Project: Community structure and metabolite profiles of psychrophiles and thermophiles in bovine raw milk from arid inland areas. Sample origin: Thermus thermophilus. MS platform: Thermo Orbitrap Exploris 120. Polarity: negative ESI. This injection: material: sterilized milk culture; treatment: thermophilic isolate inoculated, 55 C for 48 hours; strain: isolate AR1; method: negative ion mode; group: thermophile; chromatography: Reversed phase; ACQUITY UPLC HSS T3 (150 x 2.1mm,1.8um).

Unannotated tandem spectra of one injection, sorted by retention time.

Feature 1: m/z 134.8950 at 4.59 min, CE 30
{"data": [[49.8914, 1], [134.8951, 100]]}

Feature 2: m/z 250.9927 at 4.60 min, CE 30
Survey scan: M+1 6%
{"data": [[182.0101, 8], [223.1815, 8], [244.7369, 7], [250.9929, 100]]}

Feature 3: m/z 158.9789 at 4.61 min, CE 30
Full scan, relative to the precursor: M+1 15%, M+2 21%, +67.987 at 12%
{"data": [[56.4936, 16], [102.9890, 22], [121.9003, 16], [130.9843, 100]]}

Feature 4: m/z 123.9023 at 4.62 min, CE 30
{"data": [[42.7981, 7], [55.5246, 6], [94.0298, 13], [102.3417, 8], [102.5755, 7], [123.9023, 100]]}

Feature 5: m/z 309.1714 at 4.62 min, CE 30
{"data": [[100.9343, 12], [179.1085, 35], [246.9567, 73], [262.9506, 43], [264.9673, 32], [272.7753, 9], [272.9721, 22], [273.9698, 10], [279.9544, 100], [280.9555, 10], [290.9827, 45], [291.9886, 11]]}

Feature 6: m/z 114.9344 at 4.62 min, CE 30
{"data": [[43.7637, 5], [46.1533, 5], [75.3147, 4], [75.4315, 5], [82.4822, 5], [109.5421, 5], [114.9345, 100]]}

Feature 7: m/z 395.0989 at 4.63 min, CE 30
{"data": [[69.0925, 40], [148.8497, 36], [159.0642, 29], [186.1538, 35], [201.0200, 100], [208.0663, 35], [210.2664, 33], [233.0473, 46], [255.0504, 36]]}

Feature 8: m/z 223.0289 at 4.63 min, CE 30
{"data": [[60.7212, 16], [91.5384, 17], [115.1880, 17], [140.1275, 17], [223.0289, 100]]}

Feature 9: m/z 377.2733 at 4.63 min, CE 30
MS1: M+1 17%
{"data": [[61.4327, 100], [63.8904, 93], [132.9507, 85]]}

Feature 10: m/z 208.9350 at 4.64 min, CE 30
{"data": [[47.9278, 48], [55.0700, 46], [76.9705, 100], [165.1289, 66], [191.0574, 91]]}

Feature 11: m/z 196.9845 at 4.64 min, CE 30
{"data": [[130.9934, 12], [177.8958, 27], [178.8930, 100], [196.9844, 38]]}

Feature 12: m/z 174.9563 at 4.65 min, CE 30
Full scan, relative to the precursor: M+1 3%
{"data": [[44.9982, 33], [112.0490, 10], [118.9670, 10], [146.9616, 100], [174.9564, 11]]}

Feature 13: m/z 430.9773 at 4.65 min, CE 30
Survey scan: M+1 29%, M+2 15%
{"data": [[116.9292, 100], [194.9070, 28], [308.9931, 22], [338.7184, 15]]}

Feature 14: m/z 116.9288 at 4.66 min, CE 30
{"data": [[73.0297, 1], [99.9261, 2], [116.9289, 100]]}

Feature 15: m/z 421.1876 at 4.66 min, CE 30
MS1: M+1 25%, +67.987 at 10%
{"data": [[50.2554, 81], [52.2020, 95], [60.4775, 90], [123.2042, 87], [147.8090, 88], [148.0204, 97], [151.4023, 95], [175.6778, 98], [176.2964, 83], [176.5747, 100], [334.1056, 86]]}

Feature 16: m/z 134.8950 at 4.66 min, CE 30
{"data": [[126.0400, 2], [134.8951, 100]]}

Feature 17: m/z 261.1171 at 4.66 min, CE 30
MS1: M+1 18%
{"data": [[55.0148, 82], [57.0173, 74], [59.8913, 69], [59.9036, 70], [60.0280, 78], [65.9899, 88], [72.0333, 77], [74.0435, 73], [74.0490, 91], [75.9770, 83], [83.8765, 77], [90.9432, 91], [98.0363, 78], [101.9797, 91], [103.9336, 77], [119.0387, 82], [128.9586, 71], [134.9759, 87], [151.0683, 79], [152.8908, 100], [155.0180, 79], [164.1845, 78], [184.0514, 77], [205.9105, 76], [210.9819, 80]]}

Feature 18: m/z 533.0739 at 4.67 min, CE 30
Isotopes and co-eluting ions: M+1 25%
{"data": [[190.1623, 16], [215.0577, 16], [383.0197, 23], [533.0737, 100]]}

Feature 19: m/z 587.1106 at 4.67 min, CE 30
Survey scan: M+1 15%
{"data": [[71.0094, 39], [213.2674, 42], [363.0646, 100], [403.0729, 48], [427.0622, 41]]}

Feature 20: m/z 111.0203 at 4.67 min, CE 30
{"data": [[41.9986, 33], [50.0755, 14], [62.8899, 13], [111.0204, 100]]}

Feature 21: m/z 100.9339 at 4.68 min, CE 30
{"data": [[47.0069, 3], [57.0348, 5], [59.0139, 6], [73.0295, 18], [100.9339, 100]]}

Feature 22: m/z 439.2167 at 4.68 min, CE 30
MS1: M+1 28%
{"data": [[55.4889, 60], [96.3181, 58], [101.2747, 70], [118.3574, 65], [152.9672, 58], [198.3189, 59], [239.1113, 82], [265.0924, 100]]}

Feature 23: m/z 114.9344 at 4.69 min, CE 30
{"data": [[93.7778, 3], [114.9344, 100]]}

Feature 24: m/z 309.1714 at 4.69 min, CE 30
{"data": [[135.9177, 9], [162.1069, 11], [183.1408, 14], [209.1563, 11], [219.1767, 13], [244.9418, 11], [246.9561, 88], [247.9577, 10], [262.9514, 56], [264.9680, 29], [272.9716, 32], [279.9543, 100], [280.9545, 21], [290.9814, 48], [291.9872, 13], [309.1722, 18]]}

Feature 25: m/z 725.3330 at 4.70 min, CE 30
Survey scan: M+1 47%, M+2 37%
{"data": [[93.5480, 100], [325.6615, 89], [466.5638, 87]]}

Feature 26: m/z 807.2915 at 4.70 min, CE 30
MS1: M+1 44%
{"data": [[116.9287, 100]]}

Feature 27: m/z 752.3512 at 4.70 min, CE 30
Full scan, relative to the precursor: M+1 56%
{"data": [[134.2499, 94], [222.0967, 91], [242.3021, 100]]}

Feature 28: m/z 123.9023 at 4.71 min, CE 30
{"data": [[99.1016, 7], [114.9139, 7], [123.9026, 100]]}

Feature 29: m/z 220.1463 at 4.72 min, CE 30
{"data": [[53.9621, 7], [58.1329, 7], [119.1414, 7], [144.2571, 6], [167.6118, 6], [220.1474, 100]]}

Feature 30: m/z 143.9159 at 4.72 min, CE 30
{"data": [[55.8457, 7], [70.2794, 6], [99.9261, 100], [136.3467, 6], [143.9162, 23]]}

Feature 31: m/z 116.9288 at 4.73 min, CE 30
{"data": [[73.0297, 1], [99.9261, 2], [116.9289, 100]]}

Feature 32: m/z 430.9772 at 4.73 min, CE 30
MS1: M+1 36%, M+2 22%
{"data": [[68.0420, 12], [116.9289, 100], [194.9070, 19], [220.1990, 14], [308.9919, 17]]}

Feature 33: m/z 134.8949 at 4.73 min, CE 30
{"data": [[134.0476, 4], [134.8672, 8], [134.8951, 100], [134.9394, 1], [135.0318, 1], [135.0459, 1]]}

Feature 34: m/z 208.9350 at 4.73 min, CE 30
{"data": [[66.3559, 46], [76.9705, 100], [106.3941, 44], [191.0570, 80]]}

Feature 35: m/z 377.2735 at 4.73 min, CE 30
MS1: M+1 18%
{"data": [[82.7025, 67], [116.9289, 100], [268.4807, 78], [281.2216, 73]]}

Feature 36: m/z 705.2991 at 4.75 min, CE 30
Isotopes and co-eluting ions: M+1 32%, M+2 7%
{"data": [[85.0299, 67], [103.0404, 100], [107.3693, 16], [120.0278, 18], [130.4568, 17]]}

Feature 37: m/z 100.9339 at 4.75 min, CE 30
{"data": [[57.0347, 3], [59.0140, 6], [73.0297, 15], [100.9339, 100]]}

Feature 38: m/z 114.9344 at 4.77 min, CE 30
{"data": [[42.0028, 3], [109.0298, 4], [114.9344, 100]]}

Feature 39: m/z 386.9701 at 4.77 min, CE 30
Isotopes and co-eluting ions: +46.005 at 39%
{"data": [[50.1982, 54], [55.1716, 53], [80.2504, 51], [84.7542, 49], [100.1356, 48], [116.9291, 100], [141.7509, 57], [202.2825, 56]]}

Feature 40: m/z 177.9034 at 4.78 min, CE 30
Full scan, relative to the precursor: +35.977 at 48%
{"data": [[41.1641, 25], [46.8274, 28], [59.7341, 32], [126.6471, 23], [177.9038, 100]]}

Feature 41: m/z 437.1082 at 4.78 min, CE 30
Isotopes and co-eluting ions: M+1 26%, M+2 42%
{"data": [[94.2847, 79], [103.9320, 84], [130.5683, 77], [167.1313, 94], [167.2492, 93], [279.0755, 100], [344.5855, 86]]}

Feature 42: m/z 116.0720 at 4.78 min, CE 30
{"data": [[99.9263, 52], [116.0721, 100]]}

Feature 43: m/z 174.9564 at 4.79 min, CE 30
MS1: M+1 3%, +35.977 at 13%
{"data": [[44.9984, 23], [48.0515, 5], [130.0592, 11], [144.0042, 6], [146.9616, 100], [174.9568, 7]]}

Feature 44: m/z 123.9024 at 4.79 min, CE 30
{"data": [[49.9961, 8], [77.8995, 8], [94.0300, 8], [123.9024, 100]]}

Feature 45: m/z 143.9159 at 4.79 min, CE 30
{"data": [[99.9261, 100], [100.9344, 10], [143.9161, 28]]}

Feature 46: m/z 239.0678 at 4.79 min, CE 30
{"data": [[116.9289, 13], [194.9072, 21], [239.0677, 100]]}

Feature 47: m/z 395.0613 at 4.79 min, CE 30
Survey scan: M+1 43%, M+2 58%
{"data": [[53.5851, 85], [54.4878, 82], [83.2426, 100], [108.8509, 84], [161.3983, 98], [240.8424, 100], [269.7614, 92]]}

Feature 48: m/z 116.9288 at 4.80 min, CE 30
{"data": [[73.0298, 1], [99.9260, 2], [116.9288, 100]]}

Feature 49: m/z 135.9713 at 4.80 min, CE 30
{"data": [[45.9385, 15], [54.0373, 14], [99.9265, 13], [135.9714, 100]]}

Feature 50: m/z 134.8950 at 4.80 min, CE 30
{"data": [[134.0478, 3], [134.8672, 8], [134.8951, 100], [134.9393, 1], [135.0315, 1], [135.0457, 1]]}

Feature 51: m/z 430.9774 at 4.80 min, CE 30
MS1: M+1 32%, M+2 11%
{"data": [[116.9286, 100], [194.9067, 42], [226.2386, 14], [226.2693, 14], [250.1279, 14], [286.8698, 14], [308.9908, 18]]}
